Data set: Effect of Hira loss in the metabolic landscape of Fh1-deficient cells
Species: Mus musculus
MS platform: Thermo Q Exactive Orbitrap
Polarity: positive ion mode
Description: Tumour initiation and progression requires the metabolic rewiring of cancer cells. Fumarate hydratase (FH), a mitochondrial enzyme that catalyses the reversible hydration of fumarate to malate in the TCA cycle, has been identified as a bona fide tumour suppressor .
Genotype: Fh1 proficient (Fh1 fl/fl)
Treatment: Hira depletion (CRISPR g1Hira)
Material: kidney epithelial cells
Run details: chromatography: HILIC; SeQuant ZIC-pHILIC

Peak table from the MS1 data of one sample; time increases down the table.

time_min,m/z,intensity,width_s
4.35,79.021,2.8e6,16
4.35,158.117,3.8e5,29
4.35,280.139,3.8e5,19
4.37,141.066,5.7e5,24
4.37,443.238,2.5e5,13
4.39,272.125,1.9e6,16
4.39,444.270,5.0e5,28
4.39,246.133,3.9e5,7
4.39,122.096,2.6e5,6
4.41,212.079,6.0e5,28
4.41,129.066,4.8e5,34
4.41,462.096,3.2e5,22
4.41,509.184,2.6e5,10
4.41,248.169,2.5e5,9
4.45,172.060,1.0e6,20
4.45,137.046,7.5e5,15
4.45,148.060,6.2e5,10
4.45,344.034,4.6e5,8
4.45,446.167,4.4e5,49
4.45,286.201,4.0e5,10
4.45,402.211,3.7e5,9
4.47,269.088,4.7e5,14
4.49,150.051,2.6e6,6
4.49,248.149,6.7e5,14
4.49,438.178,6.7e5,38
4.51,506.205,8.0e5,74
4.51,338.137,4.5e5,10
4.51,183.078,3.2e5,5
4.51,85.028,2.8e5,17
4.51,194.048,2.6e5,13
4.53,133.036,5.6e5,9
4.53,105.037,5.1e5,14
4.53,410.183,3.2e5,13
4.53,150.075,2.5e5,14
4.55,198.089,7.7e5,102
4.55,476.058,7.0e5,19
4.55,164.092,6.2e5,20
4.55,74.023,3.4e5,10
4.55,126.091,2.7e5,26
4.57,87.026,1.0e6,16
4.57,388.189,6.4e5,16
4.57,280.121,6.2e5,27
4.57,420.168,4.3e5,21
4.57,89.071,3.0e5,14
4.57,199.180,2.8e5,28
4.57,432.200,2.7e5,6
4.59,191.085,1.4e6,14
4.59,212.109,7.9e5,91
4.59,148.043,4.7e5,19
4.59,389.173,4.6e5,16
4.59,462.227,3.6e5,8
4.59,221.113,3.3e5,12
4.61,134.031,7.0e5,14
4.61,354.132,3.2e5,6
4.61,105.000,2.4e5,13
4.62,421.199,4.6e5,27
4.62,227.064,3.8e5,19
4.62,115.021,2.8e5,13
4.64,532.268,2.9e6,17
4.64,214.099,2.2e6,110
4.64,151.055,1.8e6,15
4.64,213.094,1.5e6,110
4.64,478.055,7.5e5,16
4.64,150.070,6.3e5,14
4.64,270.148,6.1e5,16
4.64,339.621,4.2e5,37
4.64,135.034,3.3e5,10
4.64,212.114,3.0e5,13
4.64,180.102,2.7e5,9
4.64,342.138,2.4e5,10
4.66,150.053,1.8e6,6
4.66,246.108,5.9e5,23
4.66,279.159,5.6e5,57
4.66,336.147,5.5e5,37
4.66,656.251,3.9e5,57
4.66,196.080,3.9e5,65
4.66,205.143,3.8e5,50
4.66,480.052,2.8e5,17
4.68,212.084,2.1e6,106
4.68,215.094,1.1e6,92
4.68,205.082,5.9e5,20
4.68,166.053,5.0e5,17
4.68,239.148,3.0e5,10
4.70,225.134,5.9e5,50
4.70,212.116,2.9e5,43
4.72,213.123,1.9e6,87
4.72,382.200,1.0e6,91
4.74,79.021,2.2e6,20
4.74,88.076,1.2e6,7
4.74,138.055,5.2e5,24
4.74,98.983,4.6e5,15
4.74,227.114,3.0e5,24
4.74,94.065,2.5e5,8
4.78,136.043,2.9e5,12
4.80,119.016,7.5e5,15
4.80,245.149,2.7e5,14
4.84,246.123,6.5e5,14
4.84,207.104,5.4e5,5
4.84,98.984,3.8e5,9
4.84,136.087,3.8e5,13
4.84,177.069,3.1e5,30
4.84,212.074,2.5e5,16
4.84,117.057,2.5e5,13
4.84,185.128,2.4e5,18
4.86,79.021,2.7e6,5
4.86,144.081,9.0e5,15
4.86,587.307,7.7e5,14
4.86,99.055,3.2e5,44
4.86,96.064,3.0e5,12
4.88,88.076,2.5e6,46
4.88,74.097,1.8e6,78
4.88,146.060,1.6e6,15
4.88,159.092,1.5e6,16
4.88,114.091,1.5e6,111
4.88,118.065,1.0e6,16
4.88,186.222,6.7e5,92
4.88,170.117,6.0e5,22
4.88,170.060,4.7e5,12
4.88,218.102,2.8e5,16
4.88,84.081,2.5e5,8
4.90,90.091,2.4e6,24
4.90,409.186,1.5e6,13
4.90,132.081,9.2e5,16
4.90,86.060,7.3e5,63
4.90,146.165,6.6e5,96
4.90,149.023,5.7e5,57
4.90,206.095,5.6e5,15
4.90,276.195,5.6e5,59
4.90,74.060,5.1e5,59
4.90,130.065,4.4e5,18
4.90,120.065,4.3e5,56
4.90,97.040,3.8e5,61
4.90,139.073,3.1e5,15
4.90,227.079,3.0e5,12
4.90,398.174,2.6e5,13
4.90,311.138,2.5e5,10
4.92,79.021,2.5e6,6
4.92,332.999,4.5e5,49
4.92,425.177,3.6e5,48
4.92,232.117,3.5e5,51
4.92,172.097,3.2e5,33
4.92,229.154,2.7e5,19
4.92,109.076,2.7e5,30
4.94,199.105,9.4e5,15
4.94,353.206,3.9e5,42
4.94,161.092,3.5e5,47
4.94,168.113,2.9e5,46
4.95,156.138,3.7e5,39
4.99,139.050,2.1e6,19
4.99,231.124,5.2e5,75
4.99,141.113,4.7e5,51
4.99,486.280,3.6e5,30
4.99,125.107,3.5e5,47
4.99,223.107,2.7e5,13
4.99,271.165,2.5e5,23
4.99,207.104,2.5e5,8
4.99,180.159,2.4e5,11
5.01,190.957,5.1e5,47
5.01,374.062,3.0e5,29
5.01,261.159,2.8e5,35
5.01,134.081,2.6e5,14
5.03,136.062,3.8e5,46
5.03,346.031,3.7e5,57
5.05,79.021,2.3e6,21
5.05,258.108,5.6e5,15
5.05,98.984,4.7e5,16
5.05,332.005,4.1e5,54
5.05,140.011,3.6e5,48
5.05,128.070,3.5e5,57
5.05,331.201,3.1e5,33
5.05,235.154,2.9e5,47
5.05,275.258,2.7e5,30
5.05,126.066,2.5e5,16
5.07,157.061,7.6e5,29
5.07,285.180,2.8e5,43
5.07,169.097,2.8e5,42
5.09,315.158,1.7e6,41
5.09,188.958,4.8e5,43
5.09,414.259,4.5e5,36
5.09,257.124,3.7e5,21
5.11,139.050,2.1e6,18
5.11,90.091,1.9e6,16
5.11,207.124,1.2e6,72
5.11,228.097,1.0e6,28
5.11,146.027,4.7e5,40
5.11,332.185,4.5e5,37
5.11,212.078,3.7e5,19
5.11,188.092,2.6e5,37
5.11,128.082,2.4e5,22
5.13,199.169,1.5e6,63
5.13,252.997,7.0e5,93
5.13,226.107,4.0e5,58
5.13,138.066,3.9e5,80
5.15,455.180,1.7e6,15
5.15,112.050,1.4e6,14
5.15,204.134,1.2e6,26
5.15,129.102,8.3e5,21
5.15,424.185,7.8e5,58
5.15,405.199,4.7e5,46
5.15,372.065,3.3e5,34
5.15,177.054,3.0e5,27
5.15,316.162,2.5e5,22
5.21,428.275,5.6e5,49
5.23,205.118,1.2e6,22
5.23,127.086,2.9e5,20
5.29,182.048,6.6e5,20
5.29,118.081,4.6e5,9
5.29,288.144,4.3e5,59
5.31,212.087,1.6e6,64
5.31,190.107,8.5e5,95
5.31,204.087,6.5e5,41
5.31,359.184,5.0e5,18
5.31,244.118,3.7e5,24
5.31,190.097,3.2e5,53
5.31,165.102,2.7e5,37
5.33,401.247,7.1e5,95
5.33,212.112,4.3e5,30
5.33,230.140,4.0e5,9
5.33,144.085,3.8e5,59
5.33,98.984,3.8e5,11
5.33,158.081,3.7e5,56
5.33,198.112,3.4e5,55
5.33,185.092,3.1e5,61
5.33,127.050,2.6e5,11
5.33,174.992,2.6e5,14
5.33,126.102,2.4e5,39
5.34,166.107,1.0e6,15
5.34,98.984,4.6e5,41
5.34,168.069,3.8e5,61
5.34,215.102,3.7e5,27
5.34,212.117,3.5e5,32
5.34,187.127,3.4e5,46
5.34,126.074,2.4e5,46
5.36,212.106,1.7e6,99
5.36,126.055,5.1e5,51
5.36,394.188,5.0e5,41
5.36,276.118,3.3e5,30
5.36,258.153,2.6e5,10
5.38,130.159,1.2e6,16
5.38,212.078,3.4e5,30
5.38,245.149,3.2e5,22
5.40,212.103,1.5e6,38
5.40,146.081,3.1e5,22
5.40,227.139,2.9e5,15
5.42,297.159,5.7e5,50
5.42,229.118,3.3e5,53
5.44,132.102,2.3e6,45
5.44,118.082,1.6e6,9
5.44,212.081,8.2e5,58
5.44,203.139,5.6e5,19
5.44,357.221,2.9e5,21
5.44,154.086,2.6e5,17
5.46,118.080,9.1e5,10
5.46,82.053,7.0e5,119
5.46,438.178,6.3e5,29
5.46,507.208,2.8e5,15
5.48,448.080,3.2e5,15
5.48,612.181,2.8e5,39
5.50,166.072,1.5e6,16
5.50,356.217,1.3e6,26
5.50,505.221,8.6e5,27
5.50,261.144,8.0e5,24
5.50,313.175,7.5e5,116
5.50,262.143,4.4e5,36
5.50,198.124,3.8e5,43
5.50,410.183,3.3e5,33
5.50,135.101,3.2e5,12
5.50,505.275,2.9e5,17
5.50,224.185,2.4e5,26
5.52,118.082,2.5e6,10
5.52,79.021,2.4e6,8
5.52,422.184,8.9e5,28
5.52,388.196,4.6e5,35
5.52,160.116,3.5e5,17
5.52,436.199,2.5e5,7
5.54,329.173,1.4e6,30
5.54,357.201,7.8e5,33
5.54,430.254,5.9e5,22
5.54,118.094,3.6e5,19
5.54,144.102,3.2e5,21
5.54,102.091,2.8e5,16
5.54,521.285,2.7e5,10
5.54,341.173,2.5e5,13
5.56,323.174,4.6e5,71
5.56,337.224,3.1e5,22
5.58,119.083,1.3e6,19
5.58,396.168,8.8e5,31
5.58,100.076,3.4e5,55
5.58,318.154,3.1e5,15
5.58,470.285,2.6e5,13
5.60,501.299,1.1e6,29
5.60,270.148,1.0e6,23
5.60,70.065,7.3e5,9
5.60,421.199,4.9e5,26
5.60,126.141,3.6e5,19
5.60,615.260,3.0e5,10
5.60,461.228,2.5e5,6
5.64,126.131,5.7e5,16
5.64,280.121,4.5e5,35
5.64,126.142,3.7e5,6
5.65,125.130,2.1e6,19
5.65,444.086,9.8e5,31
5.65,96.081,9.3e5,20
5.65,508.346,9.1e5,15
5.65,97.040,4.7e5,21
5.65,193.095,3.2e5,16
5.65,118.099,3.0e5,10
5.67,228.123,1.4e6,29
5.67,167.163,1.3e6,19
5.67,446.083,9.9e5,30
5.67,81.045,9.6e5,64
5.67,380.173,8.8e5,36
5.67,506.205,8.6e5,28
5.67,157.170,5.9e5,79
5.67,118.093,5.7e5,17
5.67,79.125,5.1e5,8
5.67,364.267,3.6e5,8
5.67,118.071,3.4e5,5
5.67,452.136,3.0e5,5
5.67,420.168,2.8e5,10
5.67,131.090,2.5e5,6
5.67,212.126,2.4e5,13
5.69,336.180,5.9e5,50
5.69,127.133,2.7e5,13
5.71,249.123,2.5e5,40
5.73,145.097,2.4e5,6
5.75,88.076,1.5e6,17
5.75,384.179,5.6e5,43
5.75,147.076,5.2e5,13
5.75,339.620,4.1e5,21
5.75,185.128,2.5e5,13
5.77,173.092,2.7e6,34
5.77,79.021,2.5e6,41
5.77,195.088,6.7e5,94
5.77,286.201,4.2e5,10
5.77,158.154,3.9e5,13
5.77,428.275,3.4e5,8
5.77,71.069,3.3e5,5
5.77,344.170,2.5e5,9
5.81,388.254,2.5e5,8
5.81,116.059,2.4e5,6
5.85,684.201,4.7e5,93
5.89,190.117,4.6e5,13
5.89,98.984,4.3e5,22
5.89,116.095,3.9e5,5
5.91,90.091,2.7e6,40
5.91,282.119,1.1e6,17
5.91,195.123,4.5e5,15
5.91,170.117,2.9e5,7
5.91,329.163,2.9e5,24
5.91,438.378,2.6e5,10
5.91,212.117,2.4e5,16
5.93,188.176,5.9e5,17
5.93,258.110,3.7e5,5
5.93,221.017,2.7e5,9
5.95,343.186,3.3e5,20
5.95,538.163,3.1e5,15
5.97,116.064,2.5e6,28
5.97,219.019,5.5e5,19
5.98,442.071,1.7e6,36
5.98,444.068,1.7e6,31
5.98,116.064,1.6e6,16
5.98,116.038,8.7e5,22
5.98,231.124,5.2e5,6
6.00,116.061,9.6e5,24
6.00,203.139,4.0e5,15
6.00,119.078,3.4e5,9
6.00,221.138,2.7e5,12
6.02,118.077,1.6e6,24
6.02,116.056,1.1e6,17
6.04,498.280,2.6e6,31
6.04,156.102,1.3e6,27
6.04,117.077,1.1e6,12
6.04,116.084,1.1e6,9
6.04,446.065,6.1e5,31
6.04,158.100,5.8e5,24
6.04,151.096,4.2e5,29
6.04,656.250,3.9e5,12
6.06,328.161,2.5e6,43
6.06,116.077,1.8e6,27
6.06,116.083,9.3e5,14
6.06,309.147,9.0e5,36
6.06,562.409,3.7e5,14
6.06,443.074,3.5e5,30
6.08,354.202,5.0e5,23
6.10,329.154,9.7e5,40
6.12,231.134,2.7e6,23
6.12,355.186,9.0e5,34
6.12,445.071,4.2e5,8
6.12,286.176,3.2e5,17
6.14,113.107,5.5e5,15
6.14,386.180,4.7e5,17
6.14,118.122,3.5e5,13
6.16,116.085,8.7e5,9
6.16,116.060,7.3e5,21
6.16,116.036,4.7e5,12
6.18,499.284,8.2e5,31
6.18,288.203,5.7e5,20
6.20,275.257,3.0e5,7
6.22,138.066,3.7e5,10
